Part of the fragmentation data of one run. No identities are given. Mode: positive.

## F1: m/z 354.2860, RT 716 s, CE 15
	(202.073, 100)
	(214.126, 97)
	(106.085, 76)
	(180.214, 73)
	(281.136, 73)
	(147.092, 53)
	(176.094, 53)
	(245.048, 47)

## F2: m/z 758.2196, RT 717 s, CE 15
	(281.054, 100)
	(341.020, 90)
	(326.967, 84)
	(415.029, 56)
	(207.034, 48)
	(282.054, 47)
	(355.068, 46)
	(147.068, 45)
	(221.086, 40)
	(387.040, 37)

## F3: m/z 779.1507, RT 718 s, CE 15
	(355.941, 100)
	(779.158, 86)
	(334.818, 79)
	(148.966, 71)
	(417.288, 67)
	(226.953, 65)
	(356.046, 65)
	(547.486, 60)
	(227.200, 58)
	(486.716, 58)

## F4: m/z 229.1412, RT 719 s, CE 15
	(147.092, 100)
	(174.105, 91)
	(197.182, 72)
	(184.171, 65)
	(107.085, 61)
	(174.115, 59)
	(196.115, 50)
	(117.059, 49)
	(109.073, 39)
	(221.195, 37)

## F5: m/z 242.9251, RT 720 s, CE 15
	(153.050, 100)
	(197.038, 95)
	(227.114, 90)
	(118.065, 77)
	(227.085, 74)
	(147.119, 74)
	(137.085, 72)
	(160.094, 69)
	(128.062, 67)
	(203.127, 62)

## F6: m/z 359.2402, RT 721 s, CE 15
	(359.237, 100)
	(183.046, 70)
	(272.264, 65)
	(318.165, 51)
	(224.033, 42)
	(304.781, 40)
	(212.197, 30)

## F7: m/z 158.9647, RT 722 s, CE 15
	(147.066, 100)
	(103.039, 82)
	(149.053, 75)
	(131.061, 68)
	(106.049, 66)
	(110.843, 52)
	(118.066, 52)
	(121.914, 52)
	(140.068, 52)
	(143.073, 52)

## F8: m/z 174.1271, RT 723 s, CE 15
	(150.103, 100)
	(106.065, 85)
	(107.060, 81)
	(115.053, 78)
	(149.080, 78)
	(119.082, 73)
	(152.103, 52)
	(152.162, 52)

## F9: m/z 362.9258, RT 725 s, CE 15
	(226.165, 100)
	(197.084, 76)
	(140.051, 64)
	(237.162, 60)
	(234.117, 51)
	(170.964, 47)
	(199.000, 47)
	(324.988, 40)
	(213.117, 38)
	(302.126, 38)

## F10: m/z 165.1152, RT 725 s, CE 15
	(124.084, 100)
	(132.085, 69)
	(107.063, 67)
	(110.079, 59)
	(148.094, 51)
	(150.030, 49)
	(134.086, 38)

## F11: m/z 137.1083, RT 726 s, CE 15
	(137.109, 100)
	(120.081, 71)
	(121.039, 40)
	(121.084, 36)

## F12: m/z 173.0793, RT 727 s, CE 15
	(132.079, 100)
	(118.068, 58)
	(148.838, 42)
	(159.092, 40)
	(162.091, 36)
	(147.151, 31)

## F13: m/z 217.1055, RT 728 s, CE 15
	(210.117, 100)
	(162.130, 62)
	(135.044, 56)
	(217.107, 54)
	(205.084, 47)
	(143.053, 42)
	(175.126, 40)
	(102.906, 38)
	(187.123, 33)
	(145.061, 32)

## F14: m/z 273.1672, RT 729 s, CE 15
	(273.169, 100)
	(107.075, 36)
	(188.106, 19)
	(175.143, 16)
	(215.158, 13)
	(255.146, 11)
	(110.086, 11)
	(228.150, 11)
	(174.057, 10)
	(231.808, 10)

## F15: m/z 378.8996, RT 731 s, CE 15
	(310.013, 100)
	(345.036, 69)
	(339.314, 67)
	(171.068, 58)
	(249.122, 56)
	(106.908, 53)
	(225.052, 52)
	(241.103, 48)
	(354.904, 48)
	(354.958, 44)

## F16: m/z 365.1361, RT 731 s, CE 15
	(357.267, 100)
	(325.033, 79)
	(238.090, 69)
	(365.131, 66)
	(199.870, 59)
	(341.651, 59)
	(299.342, 52)
	(325.139, 52)
	(251.113, 48)

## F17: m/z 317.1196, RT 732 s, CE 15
	(317.124, 100)
	(317.118, 61)
	(262.741, 44)
	(158.887, 40)
	(244.226, 38)
	(117.071, 34)
	(217.141, 30)
	(202.169, 29)
	(272.116, 27)
	(146.013, 26)

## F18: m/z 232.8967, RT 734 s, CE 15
	(162.126, 100)
	(158.098, 89)
	(192.117, 82)
	(173.112, 75)
	(215.091, 67)
	(149.105, 64)
	(145.090, 61)
	(148.075, 61)
	(201.048, 53)
	(218.142, 53)

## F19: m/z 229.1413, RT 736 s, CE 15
	(229.142, 100)
	(128.104, 81)
	(160.081, 73)
	(124.089, 65)
	(158.007, 65)
	(214.158, 65)
	(175.098, 59)
	(121.865, 56)
	(216.064, 54)
	(188.116, 51)

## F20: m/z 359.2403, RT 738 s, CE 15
	(359.242, 100)
	(103.910, 14)
	(182.800, 12)
	(321.922, 11)
	(291.757, 9)
	(136.069, 8)
	(224.029, 8)
	(325.920, 8)
	(266.096, 8)
	(317.674, 7)

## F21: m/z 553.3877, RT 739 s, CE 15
	(421.852, 100)
	(202.884, 80)
	(352.841, 80)
	(484.381, 78)
	(322.303, 71)
	(144.928, 65)
	(320.939, 63)
	(544.888, 63)
	(476.080, 61)
	(112.910, 59)

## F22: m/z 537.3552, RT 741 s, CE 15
	(248.990, 100)
	(283.046, 71)
	(471.361, 69)
	(499.259, 69)
	(283.125, 54)
	(297.281, 54)
	(404.220, 48)
	(231.061, 46)
	(435.160, 44)
	(161.017, 42)

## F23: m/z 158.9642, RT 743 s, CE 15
	(143.072, 100)
	(104.180, 46)
	(130.065, 34)

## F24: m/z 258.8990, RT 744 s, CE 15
	(132.083, 100)
	(241.077, 81)
	(148.081, 78)
	(242.197, 78)
	(173.084, 76)
	(220.127, 70)
	(189.100, 62)
	(145.075, 51)
	(189.152, 51)
	(201.077, 43)

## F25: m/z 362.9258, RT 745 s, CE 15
	(320.242, 100)
	(315.019, 86)
	(111.042, 68)

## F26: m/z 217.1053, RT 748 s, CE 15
	(217.103, 100)
	(126.046, 81)
	(109.076, 62)
	(121.090, 54)
	(176.117, 44)
	(202.071, 44)
	(161.096, 44)
	(116.035, 40)
	(128.050, 37)
	(179.119, 35)

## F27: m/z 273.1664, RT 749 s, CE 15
	(273.168, 100)
	(205.109, 87)
	(246.075, 70)
	(215.131, 39)
	(217.090, 35)
	(200.007, 31)
	(174.064, 30)
	(191.126, 30)
	(165.084, 28)

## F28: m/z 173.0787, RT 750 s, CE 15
	(144.080, 100)
	(119.990, 74)
	(119.121, 55)
	(131.063, 55)
	(111.997, 51)
	(110.020, 44)
	(113.090, 44)
	(132.082, 44)
	(136.897, 43)
	(145.039, 43)

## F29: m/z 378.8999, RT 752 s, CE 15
	(320.301, 100)
	(184.885, 87)
	(195.100, 87)
	(195.086, 83)
	(195.989, 83)
	(308.170, 70)
	(158.028, 65)
	(339.343, 65)

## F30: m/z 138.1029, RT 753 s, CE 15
	(138.105, 100)
	(109.077, 93)
	(122.083, 32)

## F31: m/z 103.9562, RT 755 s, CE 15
	(101.373, 100)
	(101.618, 93)
	(100.153, 82)

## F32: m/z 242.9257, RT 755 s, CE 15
	(172.079, 100)
	(132.105, 86)
	(208.249, 81)
	(108.069, 71)
	(186.107, 69)
	(176.119, 62)
	(152.063, 57)
	(154.062, 57)
	(148.113, 55)
	(187.089, 55)

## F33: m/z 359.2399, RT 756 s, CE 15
	(359.242, 100)
	(341.355, 12)
	(294.811, 10)
	(239.154, 9)
	(107.051, 6)
	(276.125, 6)
	(282.816, 5)
	(311.090, 5)
	(313.198, 4)
	(104.993, 4)

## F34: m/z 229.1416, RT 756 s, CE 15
	(172.119, 100)
	(160.113, 96)
	(144.094, 89)
	(174.101, 89)
	(215.120, 81)
	(160.088, 78)
	(173.084, 74)
	(155.847, 67)
	(172.079, 67)
	(122.073, 59)

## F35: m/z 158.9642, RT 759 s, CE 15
	(146.984, 100)
	(156.087, 93)
	(131.073, 79)
	(134.080, 65)
	(105.070, 54)

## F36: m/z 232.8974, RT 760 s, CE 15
	(106.067, 100)
	(109.006, 78)
	(145.085, 55)
	(128.049, 40)
	(131.073, 40)
	(207.222, 38)
	(117.056, 36)
	(140.108, 36)
	(108.044, 35)
	(194.156, 35)

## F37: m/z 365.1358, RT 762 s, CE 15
	(244.156, 100)
	(163.127, 59)
	(292.044, 59)
	(199.096, 56)
	(261.098, 46)
	(215.121, 44)
	(232.809, 37)
	(301.122, 37)

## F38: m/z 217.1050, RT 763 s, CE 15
	(142.056, 100)
	(207.057, 85)
	(105.071, 60)
	(186.100, 51)
	(189.117, 49)
	(205.859, 47)
	(217.105, 46)
	(172.088, 43)
	(120.084, 40)
	(161.108, 37)

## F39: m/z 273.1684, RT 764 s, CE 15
	(273.166, 100)
	(172.088, 15)
	(202.097, 14)
	(148.115, 13)
	(244.093, 12)
	(217.106, 11)
	(205.081, 10)
	(173.134, 9)
	(199.101, 9)
	(109.077, 9)

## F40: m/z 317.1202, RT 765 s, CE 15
	(237.013, 100)
	(268.967, 100)
	(276.173, 77)
	(114.056, 77)
	(163.019, 74)
	(231.112, 72)
	(251.046, 67)
	(288.172, 59)
	(151.121, 46)
	(275.138, 46)

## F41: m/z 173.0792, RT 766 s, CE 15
	(130.064, 100)
	(160.091, 92)
	(145.076, 84)
	(143.832, 78)
	(100.088, 75)
	(101.006, 73)
	(105.873, 70)
	(118.017, 70)
	(144.052, 68)
	(134.947, 65)

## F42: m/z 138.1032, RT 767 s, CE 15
	(138.102, 100)
	(132.568, 88)

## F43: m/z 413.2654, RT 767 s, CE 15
	(172.079, 100)
	(351.737, 100)
	(296.152, 91)
	(211.167, 88)
	(404.075, 85)
	(355.984, 70)
	(367.066, 67)
	(264.999, 64)
	(369.264, 64)
	(413.265, 58)

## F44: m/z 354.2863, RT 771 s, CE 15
	(231.123, 100)
	(282.219, 33)
	(260.203, 29)
	(186.089, 26)
	(104.079, 24)
	(148.063, 24)
	(254.166, 21)
	(252.296, 19)

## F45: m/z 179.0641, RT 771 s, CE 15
	(179.061, 100)
	(136.021, 100)
	(136.117, 85)
	(133.079, 75)
	(163.073, 60)
	(135.015, 60)
	(163.102, 55)
	(164.038, 50)
	(134.101, 37)
	(136.087, 37)

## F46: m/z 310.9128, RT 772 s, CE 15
	(208.110, 100)
	(190.060, 72)
	(108.046, 43)
	(209.136, 42)
	(138.107, 35)
	(105.053, 31)
	(210.104, 31)
	(190.110, 24)
	(184.893, 20)
	(228.082, 17)

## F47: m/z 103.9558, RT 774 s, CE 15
	(100.825, 100)
	(102.306, 91)
	(101.315, 47)

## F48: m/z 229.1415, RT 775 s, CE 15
	(229.140, 100)
	(174.127, 72)
	(193.101, 67)
	(107.064, 65)
	(130.067, 48)
	(148.088, 43)
	(162.080, 43)
	(214.134, 41)
	(189.111, 40)
	(170.064, 38)

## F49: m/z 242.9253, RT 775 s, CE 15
	(203.127, 100)
	(156.081, 97)
	(161.094, 58)
	(129.068, 54)
	(160.113, 54)
	(231.144, 49)
	(228.087, 46)
	(176.084, 40)
	(165.115, 39)
	(200.123, 37)

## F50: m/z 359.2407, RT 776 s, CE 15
	(359.239, 100)
	(119.087, 11)
	(335.777, 11)
	(281.295, 10)
	(316.264, 6)
	(296.695, 6)
	(184.886, 6)
	(292.229, 6)
	(160.110, 5)
	(292.140, 5)

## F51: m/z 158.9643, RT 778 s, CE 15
	(143.893, 100)
	(141.836, 97)
	(113.869, 87)
	(120.923, 84)
	(121.870, 77)
	(150.983, 77)
	(120.040, 74)
	(103.933, 73)
	(134.995, 71)
	(150.843, 65)

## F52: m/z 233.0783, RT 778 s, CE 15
	(186.866, 100)
	(121.091, 80)
	(121.075, 48)
	(134.093, 36)
	(174.129, 35)
	(213.769, 33)
	(131.075, 32)
	(190.137, 29)
	(149.093, 29)
	(124.086, 28)

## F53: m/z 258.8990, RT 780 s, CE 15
	(241.116, 100)
	(216.118, 88)
	(134.095, 74)
	(132.080, 62)
	(219.113, 59)
	(162.102, 58)
	(158.087, 56)
	(143.062, 53)
	(191.031, 53)
	(214.124, 53)

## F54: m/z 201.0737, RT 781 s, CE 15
	(171.091, 100)
	(162.099, 77)
	(122.072, 68)
	(184.109, 67)
	(188.131, 59)
	(161.082, 59)
	(160.116, 56)
	(148.088, 54)
	(184.096, 54)
	(161.110, 51)

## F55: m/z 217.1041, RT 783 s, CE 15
	(217.102, 100)
	(160.088, 51)
	(130.067, 31)
	(148.115, 25)
	(143.070, 23)
	(162.127, 21)
	(160.110, 18)
	(150.039, 18)
	(205.091, 18)
	(200.117, 16)

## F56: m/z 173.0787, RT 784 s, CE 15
	(159.105, 100)
	(105.041, 81)
	(130.069, 74)
	(117.059, 57)
	(158.095, 51)
	(131.080, 42)
	(145.077, 40)
	(143.071, 34)
	(149.079, 34)

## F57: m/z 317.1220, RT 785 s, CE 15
	(222.090, 100)
	(317.121, 72)
	(202.123, 60)
	(301.947, 60)
	(234.197, 52)
	(136.019, 50)
	(185.112, 40)
	(186.097, 38)
	(169.131, 36)
	(216.178, 36)

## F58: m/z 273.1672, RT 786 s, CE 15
	(273.167, 100)
	(101.947, 38)
	(198.000, 23)
	(222.910, 22)
	(148.085, 18)
	(176.087, 18)
	(126.906, 17)
	(214.135, 17)
	(121.099, 16)
	(130.091, 15)

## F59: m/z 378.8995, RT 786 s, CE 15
	(309.962, 100)
	(196.075, 87)
	(253.041, 80)
	(148.195, 73)
	(295.983, 70)
	(337.108, 70)
	(221.070, 63)
	(342.779, 63)
	(362.812, 60)
	(135.063, 59)

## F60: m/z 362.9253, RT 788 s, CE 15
	(148.126, 100)
	(184.886, 97)
	(346.186, 90)
	(324.984, 72)
	(322.130, 67)
	(173.112, 62)
	(250.124, 62)
	(250.108, 59)
	(298.133, 49)
	(328.088, 49)

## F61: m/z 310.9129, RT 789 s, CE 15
	(155.160, 100)
	(107.061, 81)
	(173.116, 59)
	(228.150, 56)
	(180.057, 53)
	(184.884, 50)
	(228.135, 47)
	(265.019, 44)

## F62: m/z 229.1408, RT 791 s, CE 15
	(229.141, 100)
	(197.999, 65)
	(189.114, 63)
	(190.021, 63)
	(225.992, 63)
	(117.071, 57)
	(158.015, 54)
	(168.833, 52)
	(104.052, 49)
	(143.060, 44)

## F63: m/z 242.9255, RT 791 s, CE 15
	(124.087, 100)
	(195.063, 55)
	(123.081, 51)
	(158.158, 44)
	(182.927, 42)
	(161.096, 34)
	(187.126, 31)
	(134.085, 26)
	(201.070, 26)
	(215.018, 26)

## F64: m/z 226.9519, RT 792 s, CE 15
	(148.087, 100)
	(189.110, 38)
	(117.049, 30)
	(189.118, 29)
	(199.099, 28)
	(182.097, 27)
	(121.075, 24)
	(128.048, 23)
	(144.081, 23)
	(169.089, 22)

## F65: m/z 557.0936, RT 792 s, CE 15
	(216.839, 100)
	(161.058, 64)
	(158.967, 63)
	(422.742, 56)
	(523.403, 52)
	(288.353, 44)
	(218.833, 42)
	(465.822, 42)
	(314.282, 41)
	(409.977, 41)

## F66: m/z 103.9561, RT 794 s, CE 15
	(102.220, 100)
	(101.013, 78)
	(100.137, 70)

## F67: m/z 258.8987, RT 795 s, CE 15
	(198.116, 100)
	(255.068, 67)
	(189.150, 57)
	(159.105, 40)
	(235.178, 37)
	(122.084, 36)
	(134.047, 35)
	(229.132, 33)
	(103.039, 31)
	(124.086, 29)

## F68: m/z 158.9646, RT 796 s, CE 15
	(119.063, 100)
	(130.055, 74)
	(122.071, 60)
	(135.094, 49)
	(147.082, 47)
	(146.070, 38)
	(130.066, 34)
	(145.034, 30)
	(106.067, 28)
	(132.081, 28)

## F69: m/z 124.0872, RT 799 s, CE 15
	(123.094, 100)

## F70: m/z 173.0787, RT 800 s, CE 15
	(118.068, 100)
	(157.090, 85)
	(131.085, 71)
	(173.078, 69)
	(117.058, 67)
	(155.085, 65)
	(115.055, 63)
	(129.147, 53)
	(120.055, 49)
	(107.046, 47)

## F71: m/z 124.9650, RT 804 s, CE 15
	(107.797, 100)
	(107.060, 13)

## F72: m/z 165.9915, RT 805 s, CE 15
	(124.967, 100)
	(155.061, 100)
	(125.974, 85)
	(100.959, 76)
	(117.960, 59)
	(109.029, 44)

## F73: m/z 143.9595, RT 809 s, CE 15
	(115.055, 100)
	(105.954, 55)

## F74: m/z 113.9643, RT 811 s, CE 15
	(100.140, 100)
	(104.636, 82)
	(109.527, 77)
	(106.329, 50)
	(112.367, 50)
	(111.307, 45)
	(103.115, 40)
	(104.184, 37)

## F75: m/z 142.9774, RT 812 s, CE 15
	(115.486, 100)
	(100.202, 32)
	(132.068, 19)
	(103.956, 11)

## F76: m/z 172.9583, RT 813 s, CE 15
	(114.014, 100)
	(156.101, 92)
	(131.931, 79)
	(144.083, 62)
	(105.942, 43)
	(112.924, 38)

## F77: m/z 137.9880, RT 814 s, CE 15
	(100.957, 100)
	(111.042, 69)
	(131.098, 50)
	(124.075, 47)
	(102.137, 28)
	(128.067, 28)
	(128.867, 28)

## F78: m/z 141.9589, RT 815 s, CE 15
	(103.094, 100)
	(102.954, 77)
	(109.403, 64)

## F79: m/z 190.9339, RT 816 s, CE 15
	(112.971, 100)
	(109.970, 93)
	(149.945, 88)
	(168.927, 79)
	(129.936, 63)
	(106.967, 62)
	(135.044, 60)
	(149.905, 60)
	(175.016, 49)
	(141.961, 42)

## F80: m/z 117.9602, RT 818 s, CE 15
	(111.763, 100)

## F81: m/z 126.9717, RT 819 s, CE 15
	(107.687, 100)
	(110.548, 73)
	(110.436, 50)
	(111.402, 43)
	(115.798, 41)
	(104.667, 41)
	(104.992, 34)
	(122.592, 34)

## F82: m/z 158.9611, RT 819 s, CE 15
	(112.866, 100)
	(141.058, 60)
	(142.980, 50)
	(113.964, 48)
	(128.064, 40)
	(129.010, 40)

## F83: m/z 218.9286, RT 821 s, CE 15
	(212.076, 100)
	(136.932, 54)
	(132.903, 51)
	(158.818, 42)
	(173.935, 41)
	(143.077, 39)
	(140.958, 37)
	(209.881, 36)
	(191.070, 32)
	(210.877, 31)

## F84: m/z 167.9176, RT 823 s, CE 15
	(112.955, 100)
	(130.965, 77)
	(152.064, 45)
	(159.859, 34)

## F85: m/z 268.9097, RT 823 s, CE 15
	(149.908, 100)
	(155.860, 95)
	(173.867, 72)
	(192.914, 70)
	(186.926, 61)
	(172.888, 56)
	(214.827, 46)
	(174.900, 46)
	(151.902, 44)
	(205.865, 44)

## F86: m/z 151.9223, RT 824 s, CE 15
	(113.964, 100)
	(130.865, 100)
	(114.965, 74)
	(133.076, 24)
	(113.940, 23)

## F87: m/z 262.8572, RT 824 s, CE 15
	(133.913, 100)
	(132.904, 52)
	(151.922, 50)
	(198.882, 27)
	(150.915, 25)
	(134.914, 21)
	(179.915, 15)
	(117.997, 13)
	(178.905, 11)
	(189.895, 11)

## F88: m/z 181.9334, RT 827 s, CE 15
	(113.965, 100)
	(100.934, 98)
	(117.946, 80)
	(142.981, 80)
	(100.958, 79)
	(134.894, 75)

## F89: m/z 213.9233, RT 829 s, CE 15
	(101.940, 100)
	(133.913, 91)
	(113.965, 80)
	(203.826, 64)
	(100.929, 61)
	(118.922, 45)
	(133.957, 36)
	(141.067, 36)
	(148.927, 34)

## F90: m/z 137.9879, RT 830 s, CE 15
	(136.036, 100)
	(133.838, 70)
	(122.939, 35)
	(127.993, 33)
	(106.973, 30)

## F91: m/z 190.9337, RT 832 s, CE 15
	(132.905, 100)
	(178.024, 72)
	(107.053, 68)
	(107.049, 55)
	(132.972, 51)
	(138.939, 51)
	(188.130, 44)
	(150.914, 37)
	(115.968, 35)

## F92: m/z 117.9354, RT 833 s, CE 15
	(118.089, 100)

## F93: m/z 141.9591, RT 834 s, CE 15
	(125.050, 100)
	(100.957, 71)
	(140.025, 71)
	(102.056, 62)
	(113.905, 62)

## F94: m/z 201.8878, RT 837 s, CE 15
	(152.961, 100)
	(139.461, 68)
	(194.910, 68)

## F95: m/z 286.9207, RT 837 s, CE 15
	(209.874, 100)
	(157.896, 36)
	(210.874, 26)
	(209.879, 22)
	(148.921, 19)
	(250.898, 18)
	(140.871, 17)
	(198.872, 15)
	(157.875, 14)
	(203.829, 12)

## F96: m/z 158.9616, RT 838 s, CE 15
	(127.033, 100)
	(143.852, 62)
	(144.044, 59)
	(131.050, 57)
	(110.125, 48)
	(128.060, 45)
	(152.131, 38)
	(154.154, 34)
	(100.883, 26)
	(134.839, 26)

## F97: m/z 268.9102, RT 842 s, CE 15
	(132.905, 100)
	(168.926, 65)
	(156.891, 38)
	(252.775, 34)
	(142.926, 28)
	(153.070, 27)
	(184.862, 23)
	(209.870, 23)
	(182.938, 22)
	(185.886, 20)

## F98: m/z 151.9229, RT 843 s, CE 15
	(113.965, 100)

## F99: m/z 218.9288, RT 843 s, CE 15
	(171.154, 100)
	(120.954, 86)
	(143.072, 78)
	(161.099, 43)
	(150.033, 41)
	(136.920, 35)
	(160.885, 33)
	(133.910, 29)

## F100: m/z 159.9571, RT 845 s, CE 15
	(118.075, 100)

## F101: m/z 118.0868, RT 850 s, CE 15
	(101.791, 100)
	(104.316, 62)
	(100.481, 19)
	(110.445, 19)

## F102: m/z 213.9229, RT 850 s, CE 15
	(130.994, 100)
	(157.955, 47)
	(118.920, 41)
	(133.918, 33)
	(204.833, 28)

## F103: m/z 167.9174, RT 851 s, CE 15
	(121.067, 100)
	(131.150, 57)
	(112.953, 54)
	(112.958, 51)
	(126.949, 45)
	(110.038, 45)
	(115.071, 39)
	(107.070, 32)

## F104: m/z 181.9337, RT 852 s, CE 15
	(100.934, 100)
	(121.988, 73)

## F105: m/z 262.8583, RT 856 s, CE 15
	(133.913, 100)
	(151.922, 99)
	(132.905, 49)
	(111.891, 47)
	(116.912, 33)
	(176.082, 26)
	(235.108, 25)
	(160.100, 22)
	(145.079, 19)
	(171.925, 18)

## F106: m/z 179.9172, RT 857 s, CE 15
	(108.057, 100)
	(108.004, 36)
	(134.964, 34)
	(144.930, 32)

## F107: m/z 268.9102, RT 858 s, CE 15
	(192.913, 100)
	(228.890, 91)
	(132.908, 70)
	(155.894, 63)
	(130.062, 57)
	(149.908, 56)
	(227.883, 52)
	(167.930, 44)
	(192.872, 37)
	(119.063, 37)

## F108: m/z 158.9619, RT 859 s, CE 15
	(152.358, 100)
	(129.074, 71)
	(113.966, 54)
	(131.033, 49)

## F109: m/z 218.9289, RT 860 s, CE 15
	(132.046, 100)
	(149.910, 84)
	(133.102, 81)
	(136.936, 65)
	(161.933, 62)
	(189.886, 57)
	(168.886, 54)
	(148.908, 49)
	(133.914, 41)
	(148.996, 41)

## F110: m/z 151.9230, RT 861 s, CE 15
	(108.969, 100)
	(113.964, 88)
	(117.845, 62)
	(111.967, 47)
	(127.122, 24)
	(139.891, 24)

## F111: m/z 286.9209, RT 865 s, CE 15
	(209.873, 100)
	(191.888, 35)
	(250.897, 34)
	(210.870, 32)
	(227.891, 32)
	(211.873, 26)
	(172.861, 23)
	(209.880, 23)
	(251.896, 19)
	(227.883, 18)

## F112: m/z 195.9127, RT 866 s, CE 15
	(139.005, 100)
	(129.984, 80)
	(141.889, 76)
	(139.965, 74)
	(132.907, 70)
	(121.869, 62)
	(131.015, 62)
	(147.170, 60)
	(156.960, 52)
	(133.933, 50)

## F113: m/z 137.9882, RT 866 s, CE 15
	(137.987, 100)
	(112.587, 71)

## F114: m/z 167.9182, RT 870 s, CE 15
	(112.074, 100)
	(124.054, 44)
	(134.995, 40)
	(108.958, 31)
	(132.906, 31)

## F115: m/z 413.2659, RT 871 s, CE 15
	(359.031, 100)
	(249.840, 64)
	(282.815, 59)
	(413.271, 57)
	(311.841, 56)
	(293.824, 53)
	(361.290, 41)
	(356.689, 40)
	(384.473, 40)
	(267.809, 39)

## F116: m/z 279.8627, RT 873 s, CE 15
	(201.046, 100)
	(154.891, 46)
	(202.049, 46)
	(138.882, 42)
	(210.207, 33)
	(134.893, 31)
	(132.930, 30)
	(150.915, 30)
	(110.978, 29)
	(146.999, 26)

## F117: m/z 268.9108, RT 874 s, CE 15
	(209.863, 100)
	(152.924, 91)
	(184.946, 76)
	(241.070, 69)
	(244.277, 58)
	(148.923, 51)
	(164.876, 51)
	(156.867, 49)
	(170.872, 49)
	(180.910, 47)

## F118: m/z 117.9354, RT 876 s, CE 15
	(118.086, 100)

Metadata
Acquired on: Waters SYNAPT G2-S
